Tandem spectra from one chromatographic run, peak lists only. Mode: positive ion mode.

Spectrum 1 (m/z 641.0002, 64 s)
peak 628.210 I=34
peak 623.718 I=30
peak 613.792 I=33
peak 602.030 I=100
peak 562.783 I=36
peak 561.655 I=32
peak 559.595 I=28
peak 557.719 I=36
peak 555.317 I=47
peak 534.340 I=36
peak 521.798 I=28
peak 511.722 I=34
peak 494.275 I=28
peak 484.788 I=28
peak 482.947 I=29
peak 482.813 I=30
peak 461.887 I=31
peak 427.384 I=34

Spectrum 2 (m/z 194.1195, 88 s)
peak 194.122 I=5
peak 186.933 I=7
peak 170.969 I=4
peak 168.932 I=5
peak 166.930 I=7
peak 155.966 I=6
peak 151.049 I=10
peak 136.046 I=14
peak 135.044 I=100
peak 135.023 I=9
peak 132.950 I=6
peak 131.945 I=7
peak 111.982 I=6
peak 108.053 I=6
peak 107.050 I=72
peak 95.053 I=10
peak 90.947 I=6
peak 81.998 I=8

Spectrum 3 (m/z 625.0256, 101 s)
peak 623.032 I=19
peak 622.028 I=100
peak 558.015 I=5
peak 540.006 I=14
peak 477.992 I=6

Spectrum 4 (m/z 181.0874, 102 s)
peak 159.974 I=21
peak 153.954 I=10
peak 141.962 I=27
peak 135.936 I=9
peak 134.943 I=9
peak 131.999 I=12
peak 131.975 I=26
peak 128.934 I=11
peak 119.020 I=13
peak 118.942 I=10
peak 114.963 I=9
peak 113.966 I=30
peak 100.932 I=11
peak 98.970 I=18
peak 97.968 I=100
peak 97.061 I=9
peak 84.958 I=13
peak 80.050 I=9

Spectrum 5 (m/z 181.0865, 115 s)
peak 172.956 I=7
peak 170.962 I=8
peak 160.938 I=10
peak 154.967 I=7
peak 141.954 I=19
peak 136.955 I=12
peak 134.914 I=7
peak 130.965 I=8
peak 128.937 I=8
peak 118.943 I=14
peak 113.964 I=64
peak 112.955 I=7
peak 100.928 I=8
peak 98.972 I=7
peak 98.936 I=11
peak 97.969 I=100
peak 95.975 I=7
peak 80.947 I=9

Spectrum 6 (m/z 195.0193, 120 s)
peak 177.093 I=10
peak 171.107 I=8
peak 169.125 I=7
peak 168.947 I=10
peak 152.951 I=8
peak 137.046 I=20
peak 135.045 I=100
peak 133.961 I=11
peak 132.907 I=11
peak 124.111 I=8
peak 118.944 I=14
peak 116.965 I=16
peak 116.899 I=7
peak 107.049 I=76
peak 105.032 I=7
peak 92.901 I=11
peak 84.939 I=9
peak 80.993 I=10

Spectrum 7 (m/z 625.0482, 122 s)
peak 623.032 I=16
peak 622.029 I=100
peak 558.016 I=5
peak 540.005 I=14
peak 477.990 I=5

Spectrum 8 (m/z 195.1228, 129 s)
peak 195.122 I=11
peak 174.979 I=8
peak 173.986 I=10
peak 170.960 I=13
peak 170.913 I=10
peak 170.884 I=9
peak 168.924 I=17
peak 165.018 I=9
peak 136.049 I=10
peak 135.044 I=100
peak 133.904 I=7
peak 132.926 I=13
peak 118.943 I=7
peak 108.052 I=10
peak 107.049 I=43
peak 98.061 I=7
peak 90.904 I=8

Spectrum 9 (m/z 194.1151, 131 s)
peak 194.116 I=19
peak 190.960 I=9
peak 179.127 I=10
peak 172.965 I=11
peak 170.913 I=7
peak 169.133 I=8
peak 168.925 I=9
peak 164.964 I=12
peak 136.046 I=17
peak 135.045 I=89
peak 132.907 I=7
peak 118.924 I=10
peak 109.994 I=13
peak 109.932 I=9
peak 108.912 I=7
peak 108.057 I=14
peak 107.049 I=100
peak 91.940 I=12

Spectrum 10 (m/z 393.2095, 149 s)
peak 393.209 I=100
peak 356.882 I=6
peak 340.888 I=10
peak 335.023 I=8
peak 330.970 I=7
peak 316.914 I=7
peak 313.951 I=7
peak 310.983 I=7
peak 309.956 I=9
peak 296.886 I=12
peak 249.093 I=15
peak 231.117 I=7
peak 220.996 I=6
peak 150.895 I=8
peak 142.998 I=7
peak 138.065 I=8
peak 133.973 I=9
peak 101.968 I=7

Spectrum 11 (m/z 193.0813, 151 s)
peak 185.012 I=8
peak 174.007 I=10
peak 170.965 I=7
peak 151.935 I=8
peak 151.084 I=8
peak 149.111 I=8
peak 142.035 I=4
peak 140.102 I=8
peak 137.104 I=10
peak 135.045 I=100
peak 127.002 I=10
peak 107.048 I=59
peak 105.040 I=7
peak 102.950 I=8
peak 92.899 I=5
peak 90.903 I=7

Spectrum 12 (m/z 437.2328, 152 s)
peak 437.238 I=100
peak 413.226 I=9
peak 385.824 I=9
peak 366.875 I=8
peak 361.863 I=8
peak 324.806 I=7
peak 267.998 I=9
peak 266.945 I=7
peak 258.924 I=7
peak 255.881 I=7
peak 241.012 I=12
peak 235.876 I=10
peak 192.942 I=11
peak 135.012 I=10
peak 130.105 I=10
peak 115.958 I=7
peak 110.076 I=15
peak 90.979 I=7

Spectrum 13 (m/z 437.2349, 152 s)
peak 437.235 I=100
peak 415.203 I=11
peak 391.864 I=14
peak 384.868 I=11
peak 381.704 I=11
peak 380.930 I=10
peak 341.907 I=10
peak 331.318 I=9
peak 320.141 I=10
peak 314.952 I=10
peak 285.961 I=13
peak 273.901 I=14
peak 244.947 I=9
peak 188.917 I=16
peak 133.019 I=9
peak 132.928 I=10
peak 117.000 I=9
peak 80.953 I=10

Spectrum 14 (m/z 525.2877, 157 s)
peak 525.288 I=100
peak 458.996 I=10
peak 431.229 I=10
peak 424.849 I=10
peak 414.139 I=10
peak 389.966 I=8
peak 385.425 I=9
peak 360.934 I=9
peak 337.950 I=9
peak 288.975 I=9
peak 265.037 I=8
peak 249.057 I=9
peak 191.006 I=8
peak 144.102 I=9
peak 125.106 I=11
peak 120.078 I=11
peak 86.091 I=15
peak 84.960 I=8

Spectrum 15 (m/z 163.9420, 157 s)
peak 162.105 I=8
peak 162.057 I=11
peak 159.031 I=9
peak 128.964 I=9
peak 125.097 I=4
peak 123.015 I=14
peak 115.018 I=6
peak 111.969 I=7
peak 107.081 I=13
peak 84.959 I=100

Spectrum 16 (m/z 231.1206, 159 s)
peak 201.954 I=7
peak 184.882 I=8
peak 182.990 I=9
peak 181.094 I=10
peak 176.938 I=11
peak 176.133 I=8
peak 158.930 I=12
peak 134.925 I=14
peak 132.926 I=15
peak 131.920 I=9
peak 118.952 I=7
peak 107.929 I=13
peak 103.053 I=7
peak 102.970 I=23
peak 102.951 I=9
peak 97.968 I=12
peak 95.066 I=8
peak 84.960 I=100

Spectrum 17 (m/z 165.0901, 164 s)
peak 150.987 I=9
peak 139.034 I=8
peak 122.945 I=11
peak 121.064 I=11
peak 120.977 I=5
peak 118.924 I=9
peak 103.054 I=10
peak 102.974 I=10
peak 84.959 I=100
peak 79.052 I=12

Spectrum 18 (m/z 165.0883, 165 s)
peak 147.077 I=4
peak 142.026 I=6
peak 141.161 I=7
peak 136.950 I=5
peak 136.116 I=9
peak 120.983 I=7
peak 120.046 I=6
peak 119.055 I=5
peak 115.007 I=4
peak 110.060 I=8
peak 108.916 I=7
peak 107.024 I=10
peak 103.055 I=14
peak 102.972 I=20
peak 84.960 I=100

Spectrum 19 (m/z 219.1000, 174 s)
peak 219.104 I=34
peak 209.016 I=37
peak 201.201 I=47
peak 201.172 I=39
peak 200.200 I=100
peak 196.918 I=34
peak 190.968 I=57
peak 188.916 I=33
peak 185.082 I=34
peak 160.991 I=37
peak 160.919 I=54
peak 156.178 I=49
peak 150.982 I=38
peak 150.911 I=50
peak 146.992 I=37
peak 131.971 I=37
peak 131.000 I=32
peak 90.951 I=52

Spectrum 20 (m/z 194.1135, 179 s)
peak 180.897 I=10
peak 178.921 I=9
peak 155.973 I=10
peak 150.043 I=10
peak 138.944 I=12
peak 137.091 I=7
peak 136.041 I=11
peak 135.044 I=99
peak 131.930 I=10
peak 122.984 I=8
peak 109.096 I=7
peak 108.052 I=9
peak 107.049 I=100
peak 105.073 I=11
peak 102.948 I=7
peak 101.990 I=9
peak 77.041 I=8

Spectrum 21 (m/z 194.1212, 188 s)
peak 190.892 I=5
peak 182.998 I=4
peak 171.010 I=4
peak 142.053 I=6
peak 136.043 I=9
peak 135.044 I=100
peak 127.004 I=5
peak 107.969 I=7
peak 107.049 I=29
peak 105.069 I=6
peak 95.088 I=6
peak 92.048 I=5
peak 84.959 I=5
peak 81.030 I=5
peak 79.052 I=6

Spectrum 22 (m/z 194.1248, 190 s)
peak 186.959 I=8
peak 186.929 I=8
peak 178.080 I=5
peak 170.961 I=10
peak 135.042 I=98
peak 117.965 I=9
peak 117.035 I=15
peak 111.060 I=11
peak 107.049 I=100
peak 106.967 I=6
peak 95.944 I=7
peak 88.955 I=7

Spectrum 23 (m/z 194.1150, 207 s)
peak 187.953 I=6
peak 172.050 I=5
peak 150.892 I=6
peak 145.023 I=7
peak 135.044 I=100
peak 132.007 I=5
peak 115.055 I=6
peak 115.005 I=7
peak 109.062 I=6
peak 108.988 I=5
peak 107.049 I=68
peak 106.969 I=8
peak 104.051 I=5
peak 84.958 I=6
peak 83.929 I=7
peak 81.074 I=7
peak 80.052 I=11
peak 77.043 I=9

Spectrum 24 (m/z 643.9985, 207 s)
peak 602.016 I=80
peak 583.325 I=71
peak 580.946 I=64
peak 569.292 I=83
peak 559.475 I=69
peak 489.304 I=68
peak 449.279 I=73
peak 428.800 I=63
peak 422.261 I=93
peak 370.202 I=81
peak 342.066 I=81
peak 315.142 I=100
peak 312.852 I=69
peak 280.124 I=100
peak 249.018 I=61
peak 236.920 I=68
peak 230.081 I=66
peak 217.080 I=90

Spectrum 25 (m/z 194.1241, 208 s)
peak 173.026 I=5
peak 172.954 I=7
peak 164.980 I=6
peak 160.931 I=7
peak 144.091 I=6
peak 136.047 I=5
peak 135.043 I=100
peak 130.887 I=5
peak 125.069 I=6
peak 123.994 I=5
peak 114.963 I=6
peak 108.054 I=7
peak 107.050 I=43

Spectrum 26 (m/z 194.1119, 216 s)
peak 169.913 I=9
peak 165.109 I=10
peak 153.038 I=8
peak 150.012 I=7
peak 136.048 I=17
peak 135.043 I=86
peak 135.019 I=10
peak 132.929 I=7
peak 131.954 I=6
peak 131.041 I=8
peak 129.953 I=8
peak 115.960 I=10
peak 110.025 I=9
peak 107.050 I=100
peak 84.960 I=7
peak 78.042 I=5

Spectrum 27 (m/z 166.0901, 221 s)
peak 146.944 I=11
peak 133.942 I=5
peak 120.981 I=11
peak 120.082 I=17
peak 104.009 I=8
peak 103.052 I=9
peak 102.968 I=17
peak 95.048 I=9
peak 91.051 I=7
peak 84.959 I=100
peak 81.072 I=14
peak 80.050 I=11

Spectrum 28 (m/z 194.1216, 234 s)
peak 188.942 I=5
peak 172.961 I=5
peak 154.905 I=5
peak 154.075 I=4
peak 153.135 I=5
peak 136.045 I=10
peak 135.921 I=5
peak 135.044 I=100
peak 124.006 I=7
peak 115.043 I=8
peak 108.050 I=4
peak 107.049 I=36
peak 102.957 I=4
peak 91.053 I=4
peak 88.952 I=4
peak 82.943 I=5

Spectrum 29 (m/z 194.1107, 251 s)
peak 164.919 I=7
peak 135.043 I=100
peak 123.964 I=5
peak 121.059 I=6
peak 107.049 I=33
peak 107.027 I=6
peak 101.945 I=5
peak 98.064 I=10
peak 97.992 I=6
peak 80.993 I=5
peak 79.054 I=5

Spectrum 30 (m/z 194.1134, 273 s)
peak 194.115 I=13
peak 159.030 I=6
peak 136.045 I=8
peak 135.091 I=7
peak 135.044 I=100
peak 123.965 I=7
peak 122.868 I=7
peak 122.072 I=5
peak 121.988 I=7
peak 107.049 I=58
peak 105.069 I=14
peak 103.955 I=5

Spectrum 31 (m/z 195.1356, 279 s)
peak 177.039 I=11
peak 170.050 I=6
peak 163.103 I=9
peak 152.954 I=7
peak 139.076 I=8
peak 136.050 I=8
peak 135.045 I=100
peak 129.020 I=9
peak 124.111 I=6
peak 114.919 I=6
peak 108.052 I=10
peak 107.051 I=38
peak 106.076 I=7
peak 105.042 I=8
peak 95.048 I=9
peak 91.055 I=18

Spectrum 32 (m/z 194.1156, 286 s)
peak 194.117 I=15
peak 188.919 I=8
peak 183.067 I=6
peak 174.993 I=5
peak 136.962 I=8
peak 136.048 I=15
peak 135.044 I=100
peak 107.050 I=77
peak 91.056 I=8
peak 89.976 I=7
peak 86.952 I=7

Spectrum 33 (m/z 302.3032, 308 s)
peak 302.305 I=100
peak 295.114 I=4
peak 285.302 I=20
peak 284.301 I=13
peak 249.084 I=5
peak 246.864 I=6
peak 242.883 I=5
peak 240.266 I=4
peak 230.128 I=7
peak 219.088 I=5
peak 211.064 I=5
peak 124.015 I=5
peak 107.087 I=9
peak 106.084 I=8
peak 88.075 I=23

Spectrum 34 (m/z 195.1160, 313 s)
peak 185.057 I=11
peak 184.939 I=7
peak 182.029 I=7
peak 180.970 I=9
peak 160.924 I=6
peak 152.952 I=8
peak 143.975 I=7
peak 140.949 I=6
peak 137.051 I=6
peak 135.043 I=100
peak 124.112 I=7
peak 121.104 I=7
peak 114.039 I=8
peak 111.934 I=6
peak 107.049 I=56
peak 90.976 I=5
peak 85.949 I=5
peak 81.030 I=6

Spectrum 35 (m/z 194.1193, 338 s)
peak 190.944 I=7
peak 186.935 I=7
peak 166.865 I=9
peak 158.986 I=8
peak 156.999 I=7
peak 137.050 I=7
peak 136.047 I=12
peak 135.043 I=100
peak 134.071 I=10
peak 120.995 I=9
peak 111.078 I=7
peak 108.053 I=12
peak 107.048 I=96
peak 101.951 I=7
peak 98.976 I=6
peak 98.062 I=16
peak 95.048 I=8
peak 90.043 I=7

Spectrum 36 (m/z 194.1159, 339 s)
peak 194.115 I=5
peak 176.076 I=5
peak 160.924 I=5
peak 160.090 I=5
peak 154.945 I=6
peak 154.073 I=5
peak 151.111 I=5
peak 149.061 I=5
peak 145.076 I=5
peak 136.046 I=6
peak 135.043 I=100
peak 122.046 I=8
peak 121.027 I=12
peak 108.051 I=9
peak 107.047 I=20
peak 95.050 I=6
peak 84.961 I=5
peak 80.992 I=5

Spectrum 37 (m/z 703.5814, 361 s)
peak 645.013 I=10
peak 569.068 I=8
peak 550.990 I=8
peak 490.833 I=9
peak 448.976 I=7
peak 394.945 I=8
peak 382.896 I=8
peak 362.930 I=7
peak 344.161 I=10
peak 316.905 I=8
peak 308.876 I=11
peak 280.969 I=13
peak 254.890 I=9
peak 228.012 I=9
peak 226.950 I=14
peak 184.073 I=100
peak 180.942 I=10
peak 83.059 I=19

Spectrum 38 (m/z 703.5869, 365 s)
peak 644.017 I=10
peak 589.864 I=6
peak 541.193 I=9
peak 466.880 I=6
peak 384.886 I=7
peak 366.875 I=7
peak 360.864 I=6
peak 342.889 I=7
peak 309.155 I=8
peak 298.987 I=6
peak 284.202 I=6
peak 226.951 I=11
peak 216.944 I=7
peak 184.073 I=100
peak 158.957 I=6
peak 128.953 I=6
peak 125.001 I=8
peak 83.063 I=6

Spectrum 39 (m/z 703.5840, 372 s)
peak 644.841 I=6
peak 628.980 I=6
peak 536.046 I=6
peak 528.164 I=6
peak 502.859 I=7
peak 468.998 I=6
peak 453.847 I=8
peak 404.160 I=6
peak 301.068 I=5
peak 288.955 I=6
peak 261.145 I=6
peak 226.956 I=18
peak 202.048 I=6
peak 185.082 I=11
peak 184.073 I=100
peak 128.954 I=11
peak 86.098 I=7
peak 83.058 I=6

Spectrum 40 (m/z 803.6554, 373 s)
peak 800.322 I=11
peak 672.927 I=9
peak 626.570 I=11
peak 610.743 I=9
peak 599.421 I=9
peak 574.194 I=9
peak 464.798 I=9
peak 458.864 I=9
peak 446.855 I=10
peak 400.907 I=9
peak 394.892 I=12
peak 381.024 I=9
peak 352.967 I=12
peak 262.923 I=11
peak 200.960 I=13
peak 185.079 I=11
peak 184.072 I=100
peak 124.998 I=10

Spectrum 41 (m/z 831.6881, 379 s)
peak 595.271 I=4
peak 366.137 I=5
peak 352.901 I=11
peak 285.063 I=4
peak 284.021 I=4
peak 283.024 I=12
peak 264.269 I=5
peak 230.925 I=4
peak 186.076 I=5
peak 185.074 I=5
peak 184.073 I=100
peak 174.996 I=5

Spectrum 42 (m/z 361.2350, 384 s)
peak 361.236 I=100
peak 358.949 I=4
peak 268.303 I=10
peak 259.862 I=6
peak 250.249 I=7
peak 245.118 I=5
peak 226.948 I=6
peak 184.898 I=7
peak 171.122 I=5
peak 158.966 I=18
peak 117.031 I=7
peak 99.027 I=4
peak 90.977 I=35
peak 86.096 I=5
peak 80.997 I=6
peak 78.983 I=5
peak 78.006 I=5
peak 76.023 I=4

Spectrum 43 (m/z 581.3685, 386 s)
peak 581.367 I=100
peak 547.190 I=8
peak 435.252 I=14
peak 409.249 I=8
peak 382.231 I=8
peak 377.088 I=11
peak 362.244 I=8
peak 361.242 I=16
peak 352.916 I=7
peak 310.826 I=7
peak 305.048 I=11
peak 298.105 I=8
peak 252.883 I=13
peak 200.947 I=8
peak 199.099 I=10
peak 191.026 I=12
peak 184.079 I=9
peak 140.067 I=11

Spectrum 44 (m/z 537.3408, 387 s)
peak 537.344 I=100
peak 471.349 I=8
peak 425.220 I=11
peak 404.243 I=5
peak 401.146 I=5
peak 392.350 I=7
peak 330.253 I=5
peak 313.032 I=4
peak 280.959 I=5
peak 277.213 I=6
peak 274.071 I=7
peak 268.854 I=4
peak 264.931 I=5
peak 252.960 I=5
peak 226.952 I=8
peak 216.932 I=6
peak 200.951 I=30
peak 128.955 I=14

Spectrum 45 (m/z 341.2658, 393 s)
peak 341.269 I=100
peak 280.269 I=7
peak 264.275 I=11
peak 250.165 I=6
peak 228.136 I=7
peak 215.156 I=8
peak 209.211 I=9
peak 184.075 I=8
peak 150.137 I=8
peak 143.011 I=10
peak 138.102 I=7
peak 133.101 I=9
peak 107.092 I=10
peak 105.036 I=12
peak 98.103 I=9
peak 86.097 I=9
peak 82.062 I=8

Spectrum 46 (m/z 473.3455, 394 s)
peak 473.342 I=100
peak 471.279 I=6
peak 457.324 I=3
peak 445.337 I=3
peak 445.074 I=3
peak 379.274 I=5
peak 357.196 I=3
peak 320.858 I=3
peak 313.173 I=3
peak 259.804 I=3
peak 243.132 I=4
peak 200.956 I=15
peak 182.895 I=3
peak 158.963 I=4
peak 83.061 I=4

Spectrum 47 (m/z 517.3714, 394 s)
peak 517.369 I=100
peak 515.369 I=10
peak 515.274 I=7
peak 481.478 I=6
peak 478.955 I=9
peak 460.321 I=5
peak 459.318 I=5
peak 451.036 I=5
peak 437.066 I=8
peak 413.255 I=6
peak 376.053 I=6
peak 359.175 I=5
peak 284.264 I=6
peak 268.946 I=6
peak 177.086 I=5
peak 174.956 I=7
peak 121.099 I=7
peak 83.061 I=8

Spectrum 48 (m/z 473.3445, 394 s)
peak 473.346 I=100
peak 471.331 I=4
peak 466.068 I=4
peak 415.311 I=4
peak 404.981 I=4
peak 402.817 I=6
peak 393.309 I=5
peak 352.876 I=6
peak 339.120 I=3
peak 281.171 I=5
peak 263.859 I=6
peak 200.950 I=26
peak 184.890 I=6
peak 173.072 I=7
peak 139.988 I=7
peak 128.955 I=4
peak 124.077 I=6
peak 123.086 I=6

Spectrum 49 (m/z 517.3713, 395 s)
peak 517.368 I=100
peak 505.337 I=8
peak 500.138 I=7
peak 459.335 I=14
peak 454.221 I=6
peak 321.228 I=7
peak 315.192 I=7
peak 305.129 I=6
peak 281.219 I=6
peak 258.158 I=6
peak 242.842 I=7
peak 226.948 I=8
peak 219.134 I=7
peak 198.147 I=8
peak 184.890 I=12
peak 128.954 I=9

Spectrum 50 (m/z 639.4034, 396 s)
peak 639.404 I=100
peak 637.110 I=17
peak 352.285 I=8
peak 339.199 I=17
peak 319.163 I=8
peak 303.149 I=12
peak 296.904 I=14
peak 285.115 I=11
peak 226.957 I=8
peak 214.021 I=11
peak 213.058 I=10
peak 202.901 I=10
peak 200.951 I=17
peak 177.012 I=8
peak 162.934 I=17
peak 158.956 I=8
peak 121.029 I=10
peak 90.974 I=11

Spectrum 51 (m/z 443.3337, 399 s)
peak 443.336 I=100
peak 441.317 I=11
peak 440.239 I=4
peak 399.233 I=3
peak 346.053 I=4
peak 341.264 I=4
peak 331.173 I=4
peak 331.138 I=4
peak 315.184 I=4
peak 313.103 I=4
peak 265.132 I=3
peak 197.085 I=4
peak 196.935 I=3
peak 183.093 I=6
peak 182.964 I=5
peak 171.084 I=5
peak 168.973 I=5
peak 90.977 I=4

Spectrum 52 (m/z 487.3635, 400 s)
peak 487.361 I=100
peak 485.468 I=4
peak 485.343 I=5
peak 485.130 I=3
peak 484.479 I=9
peak 329.039 I=2
peak 311.297 I=6
peak 284.268 I=3
peak 283.264 I=12
peak 246.242 I=2
peak 229.226 I=2
peak 228.231 I=12
peak 226.953 I=5
peak 200.950 I=2
peak 200.208 I=2
peak 149.026 I=3
peak 128.954 I=3
peak 102.092 I=3

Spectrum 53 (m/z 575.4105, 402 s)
peak 575.416 I=100
peak 573.382 I=5
peak 573.325 I=3
peak 572.528 I=3
peak 572.031 I=4
peak 557.407 I=3
peak 555.538 I=4
peak 489.102 I=3
peak 430.276 I=2
peak 397.097 I=3
peak 359.263 I=4
peak 352.964 I=3
peak 346.786 I=6
peak 322.887 I=3
peak 218.001 I=2
peak 184.888 I=3
peak 168.988 I=4
peak 102.066 I=3

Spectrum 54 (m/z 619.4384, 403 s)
peak 619.444 I=34
peak 602.038 I=6
peak 558.016 I=33
peak 541.007 I=10
peak 540.005 I=100
peak 477.989 I=27
peak 475.989 I=19
peak 457.984 I=10
peak 456.989 I=7
peak 455.991 I=18
peak 415.969 I=14
peak 413.983 I=15
peak 393.971 I=29
peak 351.960 I=7
peak 333.950 I=9
peak 331.952 I=9
peak 290.925 I=7
peak 269.939 I=7

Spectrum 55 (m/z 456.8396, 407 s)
peak 455.245 I=20
peak 439.342 I=22
peak 371.164 I=36
peak 318.990 I=25
peak 305.246 I=14
peak 284.814 I=32
peak 270.823 I=23
peak 252.871 I=100
peak 240.236 I=32
peak 220.928 I=26
peak 204.901 I=18
peak 203.946 I=25
peak 194.171 I=34
peak 184.891 I=90
peak 182.892 I=26
peak 135.118 I=20
peak 83.048 I=30

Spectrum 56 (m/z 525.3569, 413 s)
peak 525.350 I=100
peak 523.259 I=16
peak 522.773 I=8
peak 522.597 I=12
peak 522.502 I=8
peak 477.279 I=9
peak 413.018 I=10
peak 386.981 I=8
peak 377.255 I=9
peak 367.369 I=17
peak 346.784 I=8
peak 283.266 I=10
peak 254.870 I=15
peak 252.876 I=48
peak 196.918 I=15
peak 184.083 I=15
peak 182.894 I=9
peak 178.088 I=10

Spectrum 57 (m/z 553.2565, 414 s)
peak 553.255 I=100
peak 551.625 I=29
peak 550.629 I=26
peak 550.345 I=7
peak 537.200 I=8
peak 505.452 I=7
peak 444.003 I=6
peak 433.305 I=8
peak 420.198 I=6
peak 419.183 I=25
peak 417.120 I=6
peak 397.102 I=7
peak 308.081 I=6
peak 218.128 I=8
peak 199.101 I=9
peak 157.031 I=8
peak 128.953 I=9
peak 95.084 I=7

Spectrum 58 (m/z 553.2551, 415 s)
peak 553.258 I=100
peak 551.629 I=14
peak 550.628 I=16
peak 519.836 I=4
peak 514.311 I=4
peak 509.252 I=4
peak 436.041 I=4
peak 425.175 I=5
peak 419.184 I=7
peak 369.828 I=5
peak 357.152 I=4
peak 355.063 I=5
peak 216.922 I=4
peak 184.888 I=9
peak 174.953 I=4
peak 144.139 I=4
peak 121.026 I=4
peak 119.087 I=4

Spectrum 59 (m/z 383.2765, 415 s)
peak 383.279 I=100
peak 335.058 I=5
peak 309.099 I=3
peak 228.135 I=6
peak 177.050 I=6
peak 157.098 I=7
peak 124.999 I=6

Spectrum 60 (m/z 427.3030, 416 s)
peak 427.300 I=100
peak 425.366 I=7
peak 425.292 I=64
peak 407.290 I=6
peak 357.152 I=18
peak 315.121 I=7
peak 299.179 I=6
peak 297.159 I=6
peak 267.124 I=7
peak 264.274 I=6
peak 226.948 I=15
peak 189.014 I=10
peak 168.073 I=7
peak 158.962 I=52
peak 151.080 I=6
peak 141.090 I=6
peak 90.976 I=29
peak 83.060 I=6

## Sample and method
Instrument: maXis
Sample: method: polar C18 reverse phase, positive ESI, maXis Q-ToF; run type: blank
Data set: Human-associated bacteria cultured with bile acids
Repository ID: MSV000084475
